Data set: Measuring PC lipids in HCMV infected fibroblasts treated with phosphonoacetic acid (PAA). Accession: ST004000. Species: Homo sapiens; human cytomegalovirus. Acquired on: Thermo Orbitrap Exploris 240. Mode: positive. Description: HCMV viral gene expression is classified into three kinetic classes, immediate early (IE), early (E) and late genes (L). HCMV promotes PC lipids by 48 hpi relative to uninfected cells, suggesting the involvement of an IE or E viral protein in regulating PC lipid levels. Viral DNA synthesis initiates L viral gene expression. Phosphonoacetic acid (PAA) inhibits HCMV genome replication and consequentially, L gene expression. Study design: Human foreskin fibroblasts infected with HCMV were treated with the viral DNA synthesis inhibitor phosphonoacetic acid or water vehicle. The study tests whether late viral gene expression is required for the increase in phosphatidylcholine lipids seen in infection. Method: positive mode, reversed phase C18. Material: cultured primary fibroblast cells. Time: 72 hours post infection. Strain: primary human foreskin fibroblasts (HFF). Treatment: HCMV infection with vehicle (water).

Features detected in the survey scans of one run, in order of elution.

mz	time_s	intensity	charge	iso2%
575.175	987	7.4e4	-	-
560.496	988	8.3e4	-	-
680.703	988	7.7e4	-	-
726.502	989	1.0e5	-	-
306.290	989	9.9e4	-	-
238.167	990	8.3e4	-	-
556.442	990	8.2e4	-	-
304.229	990	6.9e4	-	-
574.446	991	9.4e4	-	-
251.164	991	7.2e4	-	-
453.478	992	9.6e4	-	-
225.196	993	6.2e5	-	-
582.862	993	6.6e4	-	-
547.418	994	7.0e4	-	-
536.165	995	7.1e4	-	-
705.421	996	1.0e5	-	-
614.483	996	9.2e4	-	-
236.173	996	7.6e4	-	-
531.462	997	6.5e4	-	-
699.256	998	8.6e4	-	-
576.462	999	6.9e4	-	-
443.219	1000	9.0e4	-	-
496.420	1001	6.5e4	-	-
298.211	1001	7.4e4	-	-
485.467	1002	7.3e4	-	-
224.087	1002	7.0e4	-	-
872.651	1003	1.2e5	-	-
862.647	1003	8.6e4	-	-
712.486	1003	6.5e4	-	-
660.614	1004	8.9e4	-	-
422.327	1004	7.5e4	-	-
238.167	1004	7.0e4	-	-
575.175	1005	7.6e4	-	-
227.206	1005	7.4e4	-	-
687.202	1006	9.5e4	-	-
544.137	1006	8.4e4	-	-
574.447	1006	7.4e4	-	-
498.244	1006	7.3e4	-	-
226.200	1007	1.1e5	-	-
210.185	1007	7.6e4	-	-
438.379	1007	6.9e4	-	-
578.441	1008	6.6e4	-	-
520.400	1009	1.5e5	-	-
423.326	1010	1.2e5	-	-
612.182	1010	9.3e4	-	-
453.478	1010	7.0e4	-	-
262.152	1010	6.7e4	-	-
300.072	1011	1.0e5	-	-
468.005	1012	8.5e4	-	-
562.281	1012	7.2e4	-	-
707.491	1013	7.1e4	-	-
496.420	1013	6.8e4	-	-
778.554	1014	1.1e5	-	-
512.415	1014	9.6e4	-	-
445.120	1014	7.3e4	-	-
908.259	1014	6.9e4	-	-
394.347	1014	6.6e4	-	-
467.493	1016	9.1e4	-	-
558.451	1016	8.7e4	-	-
224.201	1016	8.2e4	-	-
251.164	1017	7.1e4	-	-
468.389	1018	9.0e4	-	-
907.260	1019	1.1e5	-	-
236.173	1020	8.6e4	-	-
804.605	1020	7.9e4	-	-
298.211	1020	6.7e4	-	-
217.107	1021	8.5e4	-	-
610.624	1022	7.5e4	-	-
209.081	1022	7.4e4	-	-
835.239	1023	9.8e4	-	-
248.025	1025	9.4e4	-	-
691.405	1027	8.6e4	-	-
871.648	1027	1.8e5	-	-
520.436	1027	7.4e4	-	-
596.609	1028	8.9e4	-	-
394.346	1028	7.0e4	-	-
680.703	1028	6.7e4	-	-
354.895	1028	6.6e4	-	-
562.446	1030	1.3e5	-	-
614.483	1030	9.4e4	-	-
779.557	1030	8.8e4	-	-
310.231	1031	4.9e5	-	-
230.212	1031	7.2e4	-	-
306.290	1032	8.4e4	-	-
575.175	1032	7.3e4	-	-
262.152	1032	7.3e4	-	-
561.160	1032	7.2e4	-	-
530.420	1033	1.1e5	-	-
220.206	1033	7.4e4	-	-
210.185	1033	6.9e4	-	-
257.182	1033	6.9e4	-	-
526.171	1033	6.6e4	-	-
593.598	1034	1.2e5	-	-
453.478	1034	1.1e5	-	-
237.196	1034	7.1e4	-	-
251.164	1034	6.8e4	-	-
205.086	1035	7.3e4	-	-
724.534	1036	1.1e5	-	-
520.436	1036	9.7e4	-	-
298.211	1036	7.2e4	-	-
422.326	1036	7.1e4	-	-
489.313	1037	9.6e4	-	-
700.253	1037	7.2e4	-	-
473.440	1037	7.1e4	-	-
660.614	1038	9.6e4	-	-
592.457	1038	6.5e4	-	-
626.282	1039	8.9e4	-	-
596.609	1040	9.2e4	-	-
467.383	1040	8.6e4	-	-
707.491	1041	8.2e4	-	-
451.375	1041	7.1e4	-	-
438.379	1041	6.7e4	-	-
236.173	1041	6.6e4	-	-
562.281	1042	7.1e4	-	-
546.415	1045	2.0e5	-	-
517.446	1045	8.9e4	-	-
217.107	1045	7.5e4	-	-
624.236	1046	1.2e5	-	-
241.222	1046	8.0e4	-	-
561.434	1046	7.7e4	-	-
872.651	1048	1.0e5	-	-
547.419	1048	9.2e4	-	-
266.223	1048	6.8e4	-	-
495.414	1051	2.7e5	-	-
862.647	1051	1.0e5	-	-
238.103	1051	1.0e5	-	-
907.260	1051	9.6e4	-	-
707.491	1051	7.6e4	-	-
225.209	1053	2.5e5	-	-
558.451	1053	1.0e5	-	-
691.405	1053	7.5e4	-	-
780.567	1053	6.7e4	-	-
472.436	1054	1.7e5	-	-
545.439	1054	9.2e4	-	-
496.420	1054	7.9e4	-	-
238.167	1055	8.2e4	-	-
285.154	1055	7.3e4	-	-
536.165	1055	7.1e4	-	-
547.143	1055	6.5e4	-	-
574.446	1056	1.0e5	-	-
533.403	1056	9.6e4	-	-
610.624	1056	9.3e4	-	-
724.533	1056	8.5e4	-	-
507.387	1058	2.8e5	-	-
520.436	1058	7.5e4	-	-
762.219	1058	6.8e4	-	-
431.238	1059	9.4e4	-	-
556.442	1059	8.9e4	-	-
468.389	1059	8.7e4	-	-
298.211	1059	6.9e4	-	-
518.384	1060	1.3e5	-	-
906.259	1060	1.1e5	-	-
680.703	1060	8.7e4	-	-
578.441	1060	7.5e4	-	-
591.436	1061	1.2e5	-	-
211.194	1061	1.2e5	-	-
431.393	1061	6.8e4	-	-
712.486	1061	6.5e4	-	-
560.431	1062	1.9e5	-	-
482.405	1063	1.3e5	-	-
574.446	1063	8.6e4	-	-
517.447	1064	1.1e5	-	-
566.888	1065	7.6e4	-	-
562.402	1066	1.3e5	-	-
318.244	1066	1.3e5	-	-
209.081	1066	8.7e4	-	-
540.447	1066	6.8e4	-	-
282.222	1067	1.6e5	-	-
626.282	1067	7.6e4	-	-
733.452	1067	7.5e4	-	-
507.423	1067	6.9e4	-	-
556.255	1068	1.0e5	-	-
562.281	1068	7.0e4	-	-
589.190	1069	8.1e4	-	-
724.534	1070	1.0e5	-	-
298.211	1070	7.5e4	-	-
526.431	1071	1.3e5	-	-
738.550	1071	1.1e5	-	-
467.383	1072	9.8e4	-	-
438.379	1072	7.6e4	-	-
584.473	1072	6.9e4	-	-
578.442	1072	6.5e4	-	-
707.491	1073	7.7e4	-	-
266.223	1073	7.4e4	-	-
658.510	1073	6.8e4	-	-
561.160	1074	6.5e4	-	-
228.232	1075	1.5e5	-	-
306.290	1075	8.6e4	-	-
304.229	1075	8.5e4	-	-
687.201	1075	6.8e4	-	-
712.486	1075	6.8e4	-	-
533.439	1076	1.1e5	-	-
240.232	1076	1.0e5	-	-
444.405	1077	9.2e4	-	-
311.294	1077	7.3e4	-	-
753.568	1078	1.0e5	-	-
227.206	1078	7.4e4	-	-
526.172	1078	6.9e4	-	-
575.175	1078	6.6e4	-	-
577.421	1079	1.0e5	-	-
